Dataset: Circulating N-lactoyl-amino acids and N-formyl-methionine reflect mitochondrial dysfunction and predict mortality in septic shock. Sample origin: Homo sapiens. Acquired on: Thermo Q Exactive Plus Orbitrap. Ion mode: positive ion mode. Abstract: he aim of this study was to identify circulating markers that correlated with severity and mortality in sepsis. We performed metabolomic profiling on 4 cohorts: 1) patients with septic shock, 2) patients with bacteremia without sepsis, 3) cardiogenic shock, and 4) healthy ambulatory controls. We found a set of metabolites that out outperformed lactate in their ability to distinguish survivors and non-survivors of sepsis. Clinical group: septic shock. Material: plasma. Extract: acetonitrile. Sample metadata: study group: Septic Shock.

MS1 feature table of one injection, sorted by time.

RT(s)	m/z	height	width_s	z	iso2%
84	97.076	7.9e5	4	-	-
86	90.091	7.7e5	6	-	-
86	72.081	5.1e5	5	-	-
86	86.096	2.6e5	9	-	-
86	199.169	2.5e5	5	-	-
86	114.067	2.0e5	6	-	-
87	277.216	1.4e6	4	-	-
87	299.258	1.4e6	4	-	-
87	340.285	1.3e6	4	-	-
87	146.980	1.2e6	6	-	-
87	227.175	1.2e6	4	-	-
87	248.022	8.8e5	5	-	-
87	327.141	8.7e5	4	-	-
87	314.269	8.3e5	4	-	-
87	593.478	7.6e5	5	-	-
87	81.034	7.1e5	5	-	-
87	595.493	7.1e5	4	-	-
87	270.170	6.6e5	5	-	-
87	185.115	5.7e5	5	-	-
87	575.466	4.7e5	5	-	-
87	261.160	4.0e5	5	-	-
87	223.169	3.1e5	7	-	-
87	217.107	2.6e5	4	-	-
87	166.086	1.9e5	6	-	-
87	118.065	1.7e5	6	-	-
87	171.102	1.6e5	7	-	-
88	161.096	1.3e6	5	-	-
88	660.010	1.1e6	5	-	-
88	189.091	8.4e5	5	-	-
88	80.049	7.7e5	19	-	-
88	172.133	7.3e5	5	-	-
88	816.589	6.9e5	6	-	-
88	260.168	6.8e5	5	-	-
88	442.337	6.7e5	5	-	-
88	360.135	4.9e5	5	-	-
88	283.108	3.2e5	5	-	-
88	142.123	3.1e5	4	-	-
88	326.217	2.6e5	5	-	-
88	227.164	2.2e5	6	-	-
88	273.054	2.1e5	7	-	-
88	326.253	2.0e5	5	-	-
88	183.102	1.9e5	7	-	-
88	225.185	1.5e5	7	-	-
88	122.096	1.0e5	6	-	-
89	149.117	1.4e6	6	-	-
89	830.568	1.2e6	5	1	-
89	213.160	1.2e6	6	-	-
89	92.732	9.7e5	3	-	-
89	262.038	9.5e5	6	-	-
89	370.243	7.8e5	5	-	-
89	414.270	7.5e5	6	1	-
89	820.583	7.1e5	5	-	-
89	89.952	6.6e5	5	-	-
89	363.216	6.0e5	5	-	-
89	183.149	5.4e5	6	-	-
89	776.559	5.3e5	7	1	-
89	848.652	5.2e5	5	1	-
89	92.843	4.6e5	3	-	-
89	325.248	4.2e5	5	-	-
89	251.185	4.1e5	5	-	-
89	846.637	3.6e5	5	-	-
89	84.282	3.3e5	5	-	-
89	850.667	3.1e5	6	-	-
89	279.065	2.8e5	8	-	-
89	840.620	2.8e5	7	-	-
89	862.633	2.2e5	5	-	-
89	775.545	1.9e5	5	-	-
90	796.583	1.4e6	5	1	-
90	458.296	6.4e5	6	-	-
90	84.618	5.7e5	7	-	-
90	748.526	5.6e5	6	1	-
90	86.726	5.5e5	6	-	-
90	750.544	5.1e5	8	1	-
90	87.396	4.1e5	12	-	-
90	87.060	3.9e5	7	-	-
90	778.573	3.3e5	8	-	-
90	790.538	3.0e5	6	-	-
90	752.558	2.8e5	8	1	-
90	85.397	2.6e5	6	-	-
90	181.134	2.0e5	6	-	-
91	87.286	1.1e6	6	-	-
91	742.574	9.4e5	9	1	-
91	754.538	8.8e5	7	1	-
91	792.552	7.5e5	8	1	-
91	98.984	6.9e5	13	-	-
91	502.322	4.5e5	7	-	-
91	778.538	3.6e5	6	-	-
91	110.060	3.3e5	7	-	-
91	182.081	2.5e5	9	-	-
91	724.527	2.3e5	6	-	-
93	84.394	1.3e6	8	-	-
93	770.567	9.2e5	8	1	-
93	766.537	8.0e5	7	1	-
93	125.000	7.8e5	9	-	-
93	189.639	6.2e5	7	2	-
93	184.068	4.0e5	13	-	-
93	394.222	3.1e5	7	-	-
93	84.171	3.0e5	6	-	-
93	86.096	2.9e5	15	-	-
93	590.375	2.6e5	8	-	-
93	211.144	2.5e5	12	-	-
93	294.116	2.0e5	6	-	-
93	728.522	1.6e5	6	-	-
93	196.647	1.4e5	6	-	-
94	740.523	9.7e5	7	1	-
94	742.537	9.4e5	6	1	-
94	135.102	7.0e5	6	-	-
94	431.315	5.5e5	6	-	-
94	84.731	4.8e5	8	-	-
94	81.393	4.3e5	6	-	-
94	704.523	3.6e5	5	-	-
94	86.949	3.3e5	10	-	-
94	728.557	3.1e5	6	1	-
94	243.170	2.7e5	7	-	-
94	634.401	2.5e5	6	-	-
94	414.300	2.2e5	7	-	-
94	189.890	2.2e5	7	-	-
94	800.614	2.1e5	11	1	-
94	85.841	1.8e5	8	-	-
94	169.134	1.6e5	13	-	-
94	196.144	1.4e5	5	-	-
94	90.289	1.2e5	8	-	-
94	166.026	9.9e4	12	-	-
95	706.537	1.1e6	6	1	-
95	234.134	8.9e5	5	-	-
95	718.536	8.0e5	6	1	-
95	372.259	7.9e5	5	-	-
95	328.233	6.6e5	5	-	-
95	137.071	6.4e5	13	-	-
95	772.619	6.3e5	11	1	-
95	798.564	5.9e5	5	1	23
95	718.574	5.2e5	6	1	-
95	197.128	4.9e5	4	-	-
95	87.622	4.4e5	8	-	-
95	720.588	3.8e5	6	-	-
95	720.552	3.4e5	5	-	-
95	802.594	2.8e5	5	-	-
95	130.065	2.5e5	6	-	-
95	87.734	2.2e5	9	-	-
95	199.144	2.1e5	7	-	-
95	81.505	1.9e5	6	-	-
95	185.117	1.1e5	6	-	-
96	633.994	1.4e6	4	1	-
96	776.580	8.6e5	5	1	-
96	416.285	6.1e5	4	-	-
96	329.232	5.8e5	4	-	-
96	460.311	5.6e5	4	-	-
96	277.216	5.4e5	6	-	-
96	631.978	4.9e5	4	-	-
96	521.420	4.5e5	5	-	-
96	256.300	4.4e5	5	-	-
96	464.386	4.3e5	4	-	-
96	295.227	3.5e5	7	-	-
96	332.279	3.5e5	4	-	-
96	315.253	3.3e5	5	-	-
96	539.430	2.6e5	5	-	-
96	807.634	2.5e5	5	-	-
96	436.283	2.4e5	6	-	-
96	469.388	1.9e5	5	-	-
96	225.185	1.7e5	6	-	-
96	125.096	8.5e4	12	-	-
97	689.559	1.3e6	5	-	-
97	813.683	8.2e5	19	1	-
97	785.649	7.1e5	5	-	-
97	731.606	7.0e5	5	-	-
97	786.659	6.1e5	11	-	-
97	809.649	4.9e5	7	1	-
97	727.574	4.7e5	5	-	-
97	673.527	4.2e5	5	-	-
97	394.295	3.4e5	5	-	-
97	783.634	3.3e5	4	-	-
97	155.118	3.2e5	5	-	-
97	422.183	2.5e5	9	-	-
97	429.376	2.0e5	5	-	-
97	799.667	1.9e5	8	-	-
97	565.320	1.8e5	5	-	-
97	152.128	1.5e5	9	-	-
97	167.107	1.3e5	9	-	-
97	158.118	1.1e5	12	-	-
98	816.621	6.8e5	13	1	-
98	480.345	6.4e5	5	1	-
98	550.387	6.2e5	6	1	-
98	372.311	5.2e5	5	-	-
98	844.653	2.5e5	12	1	-
98	575.373	2.3e5	4	-	-
98	365.232	2.2e5	14	-	-
98	466.329	2.2e5	6	-	-
98	284.116	1.3e5	14	-	-
98	538.386	1.2e5	5	-	-
98	315.134	1.2e5	6	-	-
98	392.279	1.1e5	5	-	-
98	207.174	9.3e4	8	-	-
100	370.295	1.3e6	5	1	-
100	583.255	9.3e5	6	1	-
100	299.139	9.2e5	7	1	-
100	570.356	8.6e5	7	1	-
100	382.295	6.0e5	6	-	-
100	358.295	4.7e5	7	-	-
100	818.638	3.6e5	12	1	-
100	118.086	3.6e5	9	-	-
